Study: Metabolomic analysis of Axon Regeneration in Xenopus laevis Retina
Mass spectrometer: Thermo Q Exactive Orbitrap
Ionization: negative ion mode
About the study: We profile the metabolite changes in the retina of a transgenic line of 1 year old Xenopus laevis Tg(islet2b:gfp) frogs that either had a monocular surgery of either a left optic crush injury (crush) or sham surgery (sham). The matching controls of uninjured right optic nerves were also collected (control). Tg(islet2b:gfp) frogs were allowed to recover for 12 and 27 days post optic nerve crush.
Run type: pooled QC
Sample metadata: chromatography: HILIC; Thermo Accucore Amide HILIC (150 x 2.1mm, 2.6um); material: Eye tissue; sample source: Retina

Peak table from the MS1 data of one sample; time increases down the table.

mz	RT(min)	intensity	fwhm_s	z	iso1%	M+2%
265.019	3.27	8.4e3	8	-	-	-
162.041	3.27	7.3e3	7	-	-	-
83.024	3.27	5.5e3	10	-	-	-
92.974	3.27	4.7e3	9	-	-	-
840.531	3.27	4.7e3	6	-	-	-
84.950	3.29	1.0e5	7	-	-	-
157.871	3.29	9.8e4	6	-	-	-
105.018	3.29	8.7e4	7	-	-	-
216.877	3.29	4.9e4	8	-	-	-
212.884	3.29	1.4e4	8	-	-	-
850.561	3.29	1.3e4	25	-	-	-
180.972	3.31	8.4e4	4	-	-	-
146.965	3.31	6.1e4	4	-	-	-
137.008	3.31	5.3e4	4	-	-	-
118.013	3.31	4.5e4	6	-	-	-
248.960	3.31	4.1e4	4	-	-	-
112.998	3.31	4.1e4	7	-	-	-
91.011	3.31	2.4e4	13	-	-	-
90.979	3.31	2.3e4	14	-	-	-
316.948	3.31	2.1e4	4	-	-	-
207.918	3.31	1.9e4	8	-	-	-
90.999	3.31	1.6e4	8	-	-	-
220.097	3.31	1.1e4	29	-	-	-
878.591	3.31	8.8e3	9	-	-	-
270.065	3.31	7.7e3	15	-	-	-
87.720	3.31	7.4e3	9	-	-	-
129.018	3.31	6.0e3	14	-	-	-
172.115	3.31	5.7e3	6	-	-	-
188.932	3.34	9.8e3	14	-	-	-
197.802	3.36	5.5e3	8	-	-	-
215.138	3.38	8.9e4	8	-	-	-
187.106	3.38	7.4e4	9	-	-	-
68.994	3.38	6.0e4	5	-	-	-
159.868	3.38	5.4e4	4	-	-	-
257.053	3.38	4.5e4	7	-	-	-
214.021	3.38	4.5e4	6	-	-	-
159.978	3.38	2.1e4	9	-	-	-
264.135	3.38	2.1e4	9	-	-	-
293.176	3.38	1.9e4	18	-	-	-
195.805	3.38	1.9e4	14	-	-	-
318.087	3.38	1.7e4	21	-	-	-
172.099	3.38	1.5e4	7	-	-	-
158.071	3.38	1.3e4	7	-	-	-
387.078	3.38	1.2e4	5	-	-	-
87.712	3.38	1.1e4	21	-	-	-
234.987	3.38	9.9e3	15	-	-	-
159.007	3.38	9.2e3	22	-	-	-
157.967	3.38	9.1e3	10	-	-	-
174.955	3.38	8.9e3	23	-	-	-
182.022	3.38	6.7e3	7	-	-	-
224.077	3.38	6.1e3	12	-	-	-
180.972	3.40	4.8e4	6	-	-	-
287.152	3.40	2.3e4	8	-	-	-
179.902	3.40	2.0e4	7	-	-	-
218.087	3.40	1.6e4	24	-	-	-
145.941	3.40	1.4e4	7	-	-	-
804.576	3.40	1.2e4	21	-	-	-
284.081	3.40	1.2e4	5	-	-	-
203.844	3.40	1.2e4	6	-	-	-
215.868	3.40	1.1e4	10	-	-	-
172.116	3.40	1.0e4	12	-	-	-
181.899	3.40	9.9e3	27	-	-	-
130.983	3.40	9.4e3	7	-	-	-
131.035	3.40	9.0e3	7	-	-	-
179.841	3.40	6.8e3	9	-	-	-
217.865	3.40	5.9e3	16	-	-	-
146.965	3.41	6.6e4	6	-	-	-
118.013	3.41	3.9e4	6	-	-	-
180.878	3.41	3.8e4	4	-	-	-
114.016	3.41	3.6e4	17	-	-	-
146.938	3.41	2.8e4	8	-	-	-
248.960	3.41	2.6e4	8	-	-	-
88.003	3.41	2.0e4	20	-	-	-
408.179	3.41	1.9e4	6	-	-	-
245.895	3.41	1.9e4	7	-	-	-
244.807	3.41	1.7e4	9	-	-	-
148.906	3.41	1.6e4	5	-	-	-
186.897	3.41	1.6e4	5	-	-	-
89.023	3.41	1.4e4	17	-	-	-
145.050	3.41	1.4e4	30	-	-	-
129.055	3.41	1.3e4	10	-	-	-
287.078	3.41	1.2e4	15	-	-	-
215.132	3.41	1.1e4	6	-	-	-
204.944	3.41	1.0e4	9	-	-	-
789.423	3.41	8.8e3	7	-	-	-
111.019	3.41	8.5e3	5	-	-	-
851.564	3.41	7.5e3	22	-	-	-
144.056	3.41	6.4e3	8	-	-	-
116.034	3.41	6.3e3	8	-	-	-
260.141	3.43	1.1e5	7	-	-	-
232.109	3.43	1.1e5	7	1	14	-
191.855	3.43	1.1e5	5	-	-	-
189.931	3.43	1.0e5	9	-	-	-
68.994	3.43	1.0e5	6	-	-	-
156.056	3.43	9.8e4	8	1	12	-
138.859	3.43	9.7e4	6	-	-	-
241.899	3.43	9.0e4	4	-	-	-
194.988	3.43	9.0e4	15	-	-	-
220.814	3.43	8.8e4	7	-	-	-
129.975	3.43	8.7e4	5	-	-	-
178.880	3.43	8.6e4	6	-	-	-
159.869	3.43	8.6e4	4	-	-	-
218.817	3.43	8.5e4	7	-	-	-
125.899	3.43	8.3e4	6	-	-	-
386.075	3.43	8.1e4	8	-	-	-
328.128	3.43	7.5e4	6	-	-	-
259.816	3.43	7.2e4	6	-	-	-
300.097	3.43	6.9e4	6	-	-	-
226.824	3.43	6.5e4	6	-	-	-
263.115	3.43	6.4e4	5	-	-	-
277.131	3.43	6.3e4	7	1	27	-
243.899	3.43	6.2e4	4	-	-	-
249.099	3.43	6.2e4	6	-	-	-
125.898	3.43	6.1e4	6	-	-	-
144.991	3.43	6.1e4	16	-	-	-
345.183	3.43	5.9e4	6	-	-	-
178.815	3.43	5.6e4	7	-	-	-
128.959	3.43	5.5e4	6	-	-	-
105.959	3.43	5.3e4	6	-	-	-
176.817	3.43	5.2e4	8	-	-	-
241.758	3.43	5.1e4	6	-	-	-
314.112	3.43	5.1e4	6	-	-	-
209.833	3.43	4.8e4	7	-	-	-
239.760	3.43	4.8e4	6	-	-	-
139.001	3.43	4.6e4	7	-	-	-
228.994	3.43	4.3e4	29	-	-	-
208.987	3.43	4.3e4	18	-	-	-
381.160	3.43	4.3e4	7	-	-	-
436.072	3.43	4.3e4	8	1	23	-
185.865	3.43	4.3e4	8	-	-	-
243.755	3.43	4.0e4	6	-	-	-
227.793	3.43	3.9e4	4	-	-	-
135.970	3.43	3.7e4	9	-	-	-
141.867	3.43	3.5e4	4	-	-	-
236.081	3.43	3.4e4	7	-	-	-
432.097	3.43	3.3e4	6	-	-	-
207.918	3.43	3.2e4	5	-	-	-
182.988	3.43	3.1e4	7	-	-	-
114.989	3.43	3.1e4	13	-	-	-
159.878	3.43	3.1e4	4	-	-	-
126.935	3.43	3.1e4	44	-	-	-
191.903	3.43	3.1e4	7	-	-	-
368.084	3.43	3.1e4	4	-	-	-
146.907	3.43	3.0e4	6	-	-	-
170.870	3.43	3.0e4	6	-	-	-
219.090	3.43	3.0e4	16	-	-	-
160.843	3.43	2.9e4	5	-	-	-
164.004	3.43	2.8e4	8	-	-	-
249.849	3.43	2.8e4	4	-	-	-
121.003	3.43	2.7e4	8	-	-	-
273.827	3.43	2.6e4	6	-	-	-
119.946	3.43	2.6e4	5	-	-	-
160.975	3.43	2.6e4	7	-	-	-
275.824	3.43	2.5e4	8	-	-	-
231.071	3.43	2.4e4	12	-	-	-
249.942	3.43	2.4e4	9	-	-	-
191.000	3.43	2.4e4	7	-	-	-
128.932	3.43	2.4e4	20	-	-	-
127.896	3.43	2.4e4	18	-	-	-
138.019	3.43	2.4e4	8	-	-	-
206.921	3.43	2.3e4	8	-	-	-
117.018	3.43	2.2e4	18	-	-	-
212.884	3.43	2.1e4	6	-	-	-
148.949	3.43	2.1e4	6	-	-	-
84.989	3.43	2.1e4	9	-	-	-
145.949	3.43	2.1e4	7	-	-	-
219.855	3.43	2.0e4	8	-	-	-
235.999	3.43	1.9e4	5	-	-	-
118.004	3.43	1.9e4	8	-	-	-
418.081	3.43	1.9e4	9	-	-	-
167.931	3.43	1.9e4	7	-	-	-
166.832	3.43	1.8e4	6	-	-	-
182.896	3.43	1.8e4	10	-	-	-
240.902	3.43	1.7e4	5	-	-	-
110.999	3.43	1.7e4	4	-	-	-
192.928	3.43	1.7e4	8	-	-	-
124.983	3.43	1.7e4	5	-	-	-
293.089	3.43	1.7e4	6	-	-	-
248.973	3.43	1.7e4	17	-	-	-
87.717	3.43	1.7e4	5	-	-	-
177.844	3.43	1.6e4	8	-	-	-
103.014	3.43	1.6e4	10	-	-	-
129.988	3.43	1.6e4	6	-	-	-
87.717	3.43	1.6e4	9	-	-	-
143.864	3.43	1.6e4	24	-	-	-
159.886	3.43	1.6e4	7	-	-	-
124.954	3.43	1.5e4	4	-	-	-
220.834	3.43	1.4e4	9	-	-	-
109.998	3.43	1.4e4	8	-	-	-
161.875	3.43	1.4e4	7	-	-	-
84.008	3.43	1.3e4	28	-	-	-
209.061	3.43	1.3e4	6	-	-	-
253.827	3.43	1.3e4	6	-	-	-
85.998	3.43	1.3e4	9	-	-	-
350.094	3.43	1.2e4	6	-	-	-
245.752	3.43	1.2e4	6	-	-	-
323.014	3.43	1.2e4	9	-	-	-
87.008	3.43	1.2e4	10	-	-	-
175.980	3.43	1.2e4	22	-	-	-
218.986	3.43	1.1e4	8	-	-	-
131.034	3.43	1.1e4	17	-	-	-
137.993	3.43	1.1e4	17	-	-	-
182.810	3.43	1.1e4	8	-	-	-
265.851	3.43	1.1e4	10	-	-	-
98.906	3.43	1.1e4	6	-	-	-
115.002	3.43	1.1e4	24	-	-	-
267.748	3.43	1.0e4	15	-	-	-
161.849	3.43	9.3e3	6	-	-	-
332.123	3.43	9.2e3	20	-	-	-
110.975	3.43	8.3e3	8	-	-	-
242.166	3.43	8.3e3	8	-	-	-
196.892	3.43	8.3e3	7	-	-	-
91.876	3.43	8.1e3	16	-	-	-
117.019	3.43	6.9e3	25	-	-	-
71.013	3.43	6.9e3	9	-	-	-
267.848	3.43	6.8e3	8	-	-	-
118.991	3.47	1.0e4	27	-	-	-
201.821	3.50	5.8e3	9	-	-	-
162.839	3.52	7.8e4	5	-	-	-
68.994	3.53	8.3e4	12	-	-	-
156.056	3.53	7.5e4	4	-	-	-
187.106	3.53	5.5e4	4	-	-	-
105.959	3.53	4.4e4	6	-	-	-
180.878	3.53	3.0e4	16	-	-	-
209.948	3.53	3.0e4	7	-	-	-
175.968	3.53	2.9e4	13	-	-	-
219.090	3.53	2.8e4	12	-	-	-
155.970	3.53	2.5e4	13	-	-	-
172.093	3.53	2.5e4	14	-	-	-
172.063	3.53	2.0e4	9	-	-	-
144.894	3.53	1.2e4	20	-	-	-
225.897	3.53	1.2e4	8	-	-	-
776.545	3.53	1.1e4	14	-	-	-
268.182	3.53	1.0e4	16	-	-	-
165.902	3.53	1.0e4	14	-	-	-
256.822	3.53	9.3e3	14	-	-	-
188.932	3.53	8.1e3	27	-	-	-
228.821	3.53	6.7e3	10	-	-	-
159.844	3.53	5.4e3	9	-	-	-
180.972	3.55	1.0e5	4	-	-	-
248.960	3.55	4.7e4	4	-	-	-
158.846	3.55	3.2e4	12	-	-	-
325.184	3.55	2.8e4	4	-	-	-
316.948	3.55	2.8e4	7	-	-	-
160.975	3.55	2.6e4	7	-	-	-
179.902	3.55	2.4e4	4	-	-	-
219.855	3.55	2.2e4	4	-	-	-
119.946	3.55	2.1e4	4	-	-	-
213.883	3.55	2.0e4	9	-	-	-
161.841	3.55	1.8e4	6	-	-	-
789.413	3.55	1.7e4	4	-	-	-
408.179	3.55	1.6e4	8	-	-	-
311.169	3.55	1.6e4	6	-	-	-
169.873	3.55	1.5e4	8	-	-	-
186.863	3.55	1.5e4	12	-	-	-
87.714	3.55	1.2e4	9	-	-	-
378.125	3.55	1.2e4	10	-	-	-
308.982	3.55	8.6e3	10	-	-	-
189.865	3.55	7.7e3	13	-	-	-
87.713	3.55	7.6e3	9	-	-	-
112.987	3.59	1.9e4	5	-	-	-
246.805	3.59	1.1e4	10	-	-	-
138.859	3.60	7.2e4	6	-	-	-
159.868	3.60	6.9e4	10	-	-	-
172.111	3.60	1.9e4	12	-	-	-
148.949	3.60	1.7e4	8	-	-	-
197.889	3.60	1.6e4	8	-	-	-
172.027	3.60	1.4e4	12	-	-	-
167.931	3.60	1.4e4	7	-	-	-
180.811	3.60	1.4e4	5	-	-	-
144.893	3.60	9.8e3	13	-	-	-
226.966	3.60	9.2e3	8	-	-	-
138.004	3.60	8.1e3	7	-	-	-
156.996	3.60	7.6e3	23	-	-	-
329.131	3.60	6.0e3	8	-	-	-
157.870	3.62	1.1e5	20	-	-	-
105.018	3.62	1.0e5	10	-	-	-
180.972	3.62	7.3e4	4	-	-	-
146.965	3.62	7.1e4	4	-	-	-
128.958	3.62	6.8e4	4	-	-	-
391.189	3.62	6.5e4	12	-	-	-
421.227	3.62	6.4e4	22	1	24	-
125.899	3.62	5.9e4	13	-	-	-
178.815	3.62	5.8e4	13	-	-	-
105.959	3.62	3.9e4	6	-	-	-
135.030	3.62	3.5e4	7	-	-	-
257.053	3.62	3.4e4	9	-	-	-
298.943	3.62	2.9e4	8	-	-	-
102.956	3.62	2.9e4	7	-	-	-
142.896	3.62	2.7e4	9	-	-	-
305.963	3.62	2.7e4	8	-	-	-
265.148	3.62	2.0e4	22	-	-	-
307.961	3.62	2.0e4	4	-	-	-
339.200	3.62	1.8e4	9	-	-	-
87.719	3.62	1.7e4	7	-	-	-
145.941	3.62	1.6e4	13	-	-	-
129.988	3.62	1.6e4	16	-	-	-
87.716	3.62	1.5e4	12	-	-	-
112.982	3.62	1.4e4	8	-	-	-
298.096	3.62	1.2e4	23	-	-	-
159.886	3.62	1.0e4	9	-	-	-
587.274	3.62	1.0e4	9	-	-	-
210.883	3.62	9.3e3	8	-	-	-
284.081	3.62	8.8e3	12	-	-	-
108.934	3.62	8.1e3	7	-	-	-
170.071	3.62	8.1e3	7	-	-	-
196.892	3.62	7.8e3	8	-	-	-
387.078	3.62	7.5e3	14	-	-	-
300.031	3.62	7.3e3	6	-	-	-
281.126	3.62	7.0e3	12	-	-	-
237.089	3.62	6.5e3	28	-	-	-
110.974	3.62	6.4e3	22	-	-	-
993.472	3.62	5.9e3	8	-	-	-
172.076	3.62	5.9e3	20	-	-	-
87.717	3.64	1.0e4	12	-	-	-
144.056	3.64	4.8e3	10	-	-	-
486.068	3.64	4.7e3	9	-	-	-
160.838	3.66	7.1e3	10	-	-	-
156.876	3.66	6.8e3	10	-	-	-
144.991	3.67	4.6e4	6	-	-	-
163.839	3.67	1.4e4	8	-	-	-
121.912	3.67	1.1e4	21	-	-	-
278.134	3.67	8.0e3	6	-	-	-
164.899	3.67	7.1e3	22	-	-	-
197.801	3.67	7.0e3	7	-	-	-
156.056	3.69	5.2e4	7	-	-	-
185.865	3.69	4.4e4	14	-	-	-
500.278	3.69	2.5e4	15	1	32	-
197.802	3.69	2.2e4	7	-	-	-
195.806	3.69	2.0e4	9	-	-	-
172.099	3.69	1.6e4	6	-	-	-
172.073	3.69	1.5e4	7	-	-	-
180.813	3.69	1.5e4	10	-	-	-
172.147	3.69	1.5e4	8	-	-	-
172.094	3.69	1.3e4	3	-	-	-
132.864	3.69	1.2e4	5	-	-	-
526.294	3.69	6.8e3	17	-	-	-
250.102	3.69	6.6e3	3	-	-	-
438.243	3.69	5.5e3	16	-	-	-
172.101	3.69	5.0e3	5	-	-	-
498.263	3.73	1.9e4	15	1	23	-
297.869	3.73	4.9e3	10	-	-	-
221.800	3.74	8.7e4	12	-	-	-
526.284	3.74	1.1e4	14	-	-	-
172.027	3.74	8.9e3	10	-	-	-
264.118	3.74	5.3e3	6	-	-	-
144.991	3.76	4.5e4	7	-	-	-
112.982	3.76	1.5e4	10	-	-	-
321.103	3.76	9.0e3	36	-	-	-
878.498	3.76	8.8e3	13	-	-	-
638.271	3.76	7.9e3	10	-	-	-
129.018	3.76	6.7e3	25	-	-	-
94.980	3.80	2.8e4	18	-	-	-
140.985	3.80	7.7e3	31	-	-	-
206.921	3.80	7.6e3	18	-	-	-
143.034	3.80	4.6e3	5	-	-	-
138.859	3.81	1.0e5	15	-	-	-
190.928	3.81	9.3e4	28	-	-	-
172.083	3.81	8.7e4	9	-	-	-
172.084	3.81	7.9e4	13	-	-	-
186.001	3.81	7.6e4	19	-	-	-
172.091	3.81	7.1e4	16	-	-	-
612.331	3.81	6.7e4	22	1	34	7
159.868	3.81	5.1e4	10	-	-	-
112.998	3.81	4.8e4	10	-	-	-
135.970	3.81	4.7e4	18	-	-	-
68.994	3.81	4.1e4	7	-	-	-
231.931	3.81	3.9e4	15	-	-	-
156.056	3.81	3.5e4	12	-	-	-
105.959	3.81	2.6e4	12	-	-	-
245.947	3.81	1.8e4	9	-	-	-
103.014	3.81	1.3e4	8	-	-	-
209.041	3.81	1.3e4	10	-	-	-
567.350	3.81	1.2e4	15	-	-	-
268.076	3.81	1.1e4	5	-	-	-
233.112	3.81	9.9e3	6	-	-	-
119.993	3.81	8.6e3	6	-	-	-
309.958	3.81	8.2e3	8	-	-	-
192.051	3.81	8.1e3	9	-	-	-
588.331	3.81	7.6e3	9	-	-	-
254.015	3.81	7.3e3	10	-	-	-
260.104	3.81	6.6e3	9	-	-	-
232.931	3.81	6.4e3	12	-	-	-
108.934	3.81	5.9e3	15	-	-	-
116.034	3.81	5.8e3	14	-	-	-
87.719	3.81	5.3e3	5	-	-	-
332.123	3.81	5.2e3	20	-	-	-
789.469	3.81	5.1e3	15	-	-	-
224.998	3.81	5.1e3	14	-	-	-
145.949	3.81	4.9e3	16	-	-	-
680.318	3.83	6.1e3	17	-	-	-
879.500	3.83	5.3e3	14	-	-	-
87.718	3.83	4.9e3	8	-	-	-
180.972	3.85	8.2e4	6	-	-	-
129.975	3.85	5.0e4	12	-	-	-
144.991	3.85	3.3e4	12	-	-	-
267.953	3.85	1.1e4	8	-	-	-
629.321	3.85	8.9e3	28	1	39	-
238.931	3.85	8.7e3	12	-	-	-
196.946	3.85	8.5e3	8	-	-	-
